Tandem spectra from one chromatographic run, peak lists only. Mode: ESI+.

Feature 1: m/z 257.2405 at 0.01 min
#Peak m/z	INTENSITY
103.076	62
109.100	63
117.090	100
125.098	60
149.133	80
173.150	62
181.155	68
195.181	62
201.184	60
238.222	63

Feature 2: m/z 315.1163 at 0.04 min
#Peak m/z	INTENSITY
105.032	18
105.065	6
106.036	15
113.094	6
149.059	100
150.062	17
183.067	7
257.244	7
279.202	7
295.200	7

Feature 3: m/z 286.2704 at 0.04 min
#Peak m/z	INTENSITY
101.095	55
111.115	62
115.073	60
145.119	50
167.143	55
210.194	50
216.197	52
231.007	60
248.007	57
261.243	100

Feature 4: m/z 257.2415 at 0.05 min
#Peak m/z	INTENSITY
103.074	100
131.106	75
139.114	84
145.122	78
159.135	80
163.070	67
173.154	84
215.193	55
219.208	56
237.220	82

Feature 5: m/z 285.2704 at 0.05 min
#Peak m/z	INTENSITY
103.074	100
109.102	78
114.136	49
125.133	42
135.120	91
159.115	44
163.006	51
201.180	44
229.077	45
243.229	91

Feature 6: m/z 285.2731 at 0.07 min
#Peak m/z	INTENSITY
95.088	43
103.072	100
115.073	61
127.144	43
163.150	45
243.233	55
247.237	46
251.198	46
265.251	86
283.258	65

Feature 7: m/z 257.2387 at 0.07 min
#Peak m/z	INTENSITY
97.064	63
103.073	66
131.107	63
136.124	60
149.133	100
153.128	71
159.132	66
214.191	66
233.212	63
255.235	94

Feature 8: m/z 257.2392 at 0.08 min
#Peak m/z	INTENSITY
95.084	42
97.101	47
103.074	68
107.090	39
115.075	44
135.113	100
163.077	73
201.183	56
202.191	59
213.046	51

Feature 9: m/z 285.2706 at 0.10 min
#Peak m/z	INTENSITY
115.079	88
133.015	67
141.091	70
157.120	70
165.160	70
199.167	70
201.183	73
261.236	100
263.157	70
283.269	82

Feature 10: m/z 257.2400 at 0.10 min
#Peak m/z	INTENSITY
103.077	100
111.111	60
113.962	63
145.117	60
147.119	78
163.070	83
177.168	65
199.170	75
223.166	83
239.143	93

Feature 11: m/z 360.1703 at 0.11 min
#Peak m/z	INTENSITY
105.033	29
106.037	6
133.081	7
163.074	100
164.077	11
172.108	5
246.925	7
323.873	7
330.068	7
339.698	7

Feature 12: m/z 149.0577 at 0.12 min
#Peak m/z	INTENSITY
105.032	23
105.047	7
106.033	6
106.996	7
130.051	6
132.005	10
146.982	6
147.044	6
147.109	6
149.059	100

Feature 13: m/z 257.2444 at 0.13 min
#Peak m/z	INTENSITY
99.118	2
121.101	3
133.111	3
136.114	3
159.140	3
171.134	4
201.181	4
213.920	3
219.211	3
257.246	100

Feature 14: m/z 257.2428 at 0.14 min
#Peak m/z	INTENSITY
101.057	4
103.074	4
117.093	3
131.108	4
149.115	3
153.123	3
159.135	3
199.170	3
237.219	3
257.246	100

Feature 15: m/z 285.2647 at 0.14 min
#Peak m/z	INTENSITY
103.076	100
124.125	36
125.090	39
143.106	34
153.128	36
195.175	37
224.940	37
247.242	47
265.253	47
266.256	40

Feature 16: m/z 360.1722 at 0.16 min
#Peak m/z	INTENSITY
105.033	50
119.085	7
162.881	7
163.074	100
164.079	17
185.020	7
221.122	7
325.270	7
345.154	7
358.233	7

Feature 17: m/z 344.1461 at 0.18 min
#Peak m/z	INTENSITY
105.034	20
106.035	5
135.038	6
163.075	100
163.117	6
164.079	30
195.045	7
301.106	5
318.755	6
342.246	5

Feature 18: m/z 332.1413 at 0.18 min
#Peak m/z	INTENSITY
105.033	22
105.071	7
146.998	5
149.058	100
150.063	17
151.064	5
273.017	5
312.954	5
316.128	6
317.252	5

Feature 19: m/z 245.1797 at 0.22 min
#Peak m/z	INTENSITY
114.090	100
115.095	36
130.053	8
158.116	24
178.000	9
203.052	24
204.051	13
206.034	12
224.042	14
243.104	26

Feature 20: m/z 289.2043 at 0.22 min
#Peak m/z	INTENSITY
110.072	16
112.073	16
114.091	89
156.074	17
158.118	100
159.121	12
175.118	39
241.006	12
249.044	20
287.245	11

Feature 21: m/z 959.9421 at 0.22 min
#Peak m/z	INTENSITY
133.097	76
198.083	91
214.056	70
216.017	100
220.066	87
347.085	67
523.019	54
533.920	52
570.046	63
659.091	52

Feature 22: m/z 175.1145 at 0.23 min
#Peak m/z	INTENSITY
113.070	6
115.087	2
116.070	5
130.096	4
133.094	1
157.106	2
158.092	3
159.076	55
160.079	2
175.118	100

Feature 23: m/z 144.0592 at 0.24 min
#Peak m/z	INTENSITY
109.025	8
110.009	7
113.085	7
114.088	12
123.097	8
124.058	13
127.040	13
130.062	7
138.028	7
144.063	100

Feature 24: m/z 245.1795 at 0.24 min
#Peak m/z	INTENSITY
114.091	100
116.071	22
118.086	63
122.082	16
131.100	17
158.118	48
203.054	49
227.104	23
230.112	18
243.107	31

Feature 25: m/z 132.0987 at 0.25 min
#Peak m/z	INTENSITY
112.086	5
114.091	4
115.085	3
116.033	9
116.070	17
122.161	2
130.050	19
130.094	6
130.157	3
132.101	100

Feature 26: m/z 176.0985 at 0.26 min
#Peak m/z	INTENSITY
98.058	2
113.071	12
114.054	3
115.085	3
116.069	5
130.097	6
133.097	2
158.093	5
159.076	100
160.079	12

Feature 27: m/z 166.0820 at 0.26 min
#Peak m/z	INTENSITY
92.055	3
93.070	2
103.053	29
120.081	100
121.083	13
123.041	3
131.050	3
148.074	2
149.059	5
166.086	47

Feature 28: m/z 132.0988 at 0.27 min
#Peak m/z	INTENSITY
87.101	2
98.075	2
112.087	3
115.087	3
116.035	5
116.069	21
130.049	22
130.088	5
130.158	5
132.101	100

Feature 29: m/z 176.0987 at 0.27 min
#Peak m/z	INTENSITY
113.071	9
114.055	4
115.086	4
116.071	7
130.096	3
133.096	2
141.091	1
158.093	5
159.076	100
160.080	6

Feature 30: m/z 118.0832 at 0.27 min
#Peak m/z	INTENSITY
91.052	1
93.044	1
96.027	2
101.059	1
102.055	16
103.054	7
116.020	1
116.070	100
118.086	69

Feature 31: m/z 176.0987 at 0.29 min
#Peak m/z	INTENSITY
113.071	8
114.053	2
115.087	5
116.070	7
130.097	4
133.096	2
158.090	5
159.076	100
160.079	6
161.082	2

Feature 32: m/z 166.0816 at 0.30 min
#Peak m/z	INTENSITY
91.052	4
103.053	26
106.050	5
119.071	5
120.080	100
121.084	16
123.043	12
131.049	6
147.044	4
149.059	6

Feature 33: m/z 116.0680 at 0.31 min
#Peak m/z	INTENSITY
99.025	2
99.050	3
101.058	2
101.103	3
114.066	28
116.070	100

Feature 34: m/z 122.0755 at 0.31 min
#Peak m/z	INTENSITY
92.047	3
93.043	4
102.055	4
104.070	100
105.073	7
107.070	4
120.066	17
120.080	15

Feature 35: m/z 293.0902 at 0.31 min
#Peak m/z	INTENSITY
114.054	37
122.081	34
130.047	41
132.066	52
139.041	30
160.059	100
166.088	33
291.091	36
291.130	29
291.220	42

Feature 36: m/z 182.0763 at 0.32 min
#Peak m/z	INTENSITY
91.052	8
95.049	9
119.049	18
123.044	35
136.075	78
137.077	14
147.043	9
165.053	100
166.055	16
180.087	10

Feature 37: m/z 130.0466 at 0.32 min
#Peak m/z	INTENSITY
95.063	2
98.864	1
103.056	2
110.024	2
111.969	2
114.068	2
115.051	1
121.050	2
127.047	2
130.049	100

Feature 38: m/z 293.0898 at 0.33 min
#Peak m/z	INTENSITY
114.055	29
122.078	26
130.049	44
132.067	77
132.099	46
139.042	40
160.060	100
167.088	27
203.112	25
276.139	38

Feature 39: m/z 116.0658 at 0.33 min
#Peak m/z	INTENSITY
98.077	17
114.066	100
114.091	21

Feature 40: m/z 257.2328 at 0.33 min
#Peak m/z	INTENSITY
103.074	25
115.071	15
125.068	16
129.089	16
130.049	100
153.168	15
167.146	18
173.153	15
209.189	17
220.218	16

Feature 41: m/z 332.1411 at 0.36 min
#Peak m/z	INTENSITY
105.032	13
116.067	5
149.059	100
150.062	11
203.052	14
223.208	5
285.277	14
295.191	5
303.291	8
313.301	11

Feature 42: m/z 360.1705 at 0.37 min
#Peak m/z	INTENSITY
105.033	57
133.070	11
135.049	10
153.000	8
163.074	100
164.071	9
200.049	11
258.134	11
273.109	9
303.010	8

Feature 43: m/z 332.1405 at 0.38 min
#Peak m/z	INTENSITY
105.033	28
106.038	8
122.025	4
136.061	5
149.059	100
150.064	16
285.277	9
295.204	5
313.309	7
315.122	14

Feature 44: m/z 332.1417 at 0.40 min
#Peak m/z	INTENSITY
105.034	13
149.034	4
149.059	100
150.063	14
151.042	3
203.052	3
205.097	5
267.264	4
285.280	9
286.279	5

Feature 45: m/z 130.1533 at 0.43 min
#Peak m/z	INTENSITY
86.098	40
113.960	22
130.157	100

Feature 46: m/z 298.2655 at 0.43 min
#Peak m/z	INTENSITY
109.100	6
111.117	8
125.128	6
239.236	47
257.246	100
258.247	23
267.136	6
275.258	25
276.261	7
298.264	7

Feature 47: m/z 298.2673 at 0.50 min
#Peak m/z	INTENSITY
109.102	4
152.148	4
166.087	5
239.235	59
240.239	16
257.247	100
258.252	31
267.256	4
275.257	37
276.259	8

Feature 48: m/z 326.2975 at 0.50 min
#Peak m/z	INTENSITY
97.102	9
137.137	8
139.111	9
267.268	35
268.270	20
269.276	9
285.277	100
286.278	31
303.289	64
304.285	11

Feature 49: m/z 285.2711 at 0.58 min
#Peak m/z	INTENSITY
115.073	90
157.086	68
171.131	100
195.174	62
200.060	80
201.183	98
202.203	68
247.244	62
248.248	68
265.252	100

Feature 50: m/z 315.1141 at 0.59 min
#Peak m/z	INTENSITY
105.032	33
149.059	100
150.063	11
157.085	7
169.193	5
177.093	6
255.226	6
278.919	5
291.904	6
313.281	6

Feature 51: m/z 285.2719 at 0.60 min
#Peak m/z	INTENSITY
153.127	67
167.142	71
173.156	70
187.168	67
201.180	67
229.220	75
247.238	81
261.235	70
265.252	62
283.263	100

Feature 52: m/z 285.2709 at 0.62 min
#Peak m/z	INTENSITY
103.079	62
121.100	47
125.097	41
168.142	45
225.222	42
247.243	82
248.243	55
265.253	100
283.153	73
283.260	92

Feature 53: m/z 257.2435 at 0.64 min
#Peak m/z	INTENSITY
103.075	4
104.081	2
117.090	4
125.095	2
145.118	4
163.087	2
171.136	3
217.040	2
237.215	3
257.246	100

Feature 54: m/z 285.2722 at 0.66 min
#Peak m/z	INTENSITY
115.077	98
153.131	90
201.180	93
201.212	67
226.221	74
243.226	67
261.246	69
265.250	100
266.301	74
283.149	88

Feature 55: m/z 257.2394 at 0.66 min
#Peak m/z	INTENSITY
103.077	60
117.091	57
169.193	57
173.155	62
209.114	60
219.203	67
233.160	62
237.218	64
239.241	100
255.080	60

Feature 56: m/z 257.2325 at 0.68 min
#Peak m/z	INTENSITY
89.056	63
111.118	77
113.104	71
117.091	71
170.081	63
181.158	63
215.142	74
219.217	74
237.068	74
238.223	100

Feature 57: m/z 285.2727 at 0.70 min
#Peak m/z	INTENSITY
96.091	44
97.066	52
123.117	100
125.092	91
191.178	45
205.180	44
243.229	55
244.230	42
261.090	42
266.254	47

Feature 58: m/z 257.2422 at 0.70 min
#Peak m/z	INTENSITY
103.073	100
109.102	53
112.051	50
117.091	59
139.114	70
153.124	58
159.138	61
209.191	64
215.205	48
237.219	67

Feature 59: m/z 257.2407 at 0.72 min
#Peak m/z	INTENSITY
103.073	100
107.084	46
122.106	43
153.127	43
178.159	46
219.211	61
237.220	64
237.932	43
239.152	41
243.137	41

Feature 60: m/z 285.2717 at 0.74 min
#Peak m/z	INTENSITY
107.084	60
113.098	57
115.068	55
121.104	64
163.143	62
171.092	88
187.176	57
191.185	100
205.180	55
265.250	76

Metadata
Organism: Homo sapiens
MS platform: maXis
Sample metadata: material: skin swab
Title: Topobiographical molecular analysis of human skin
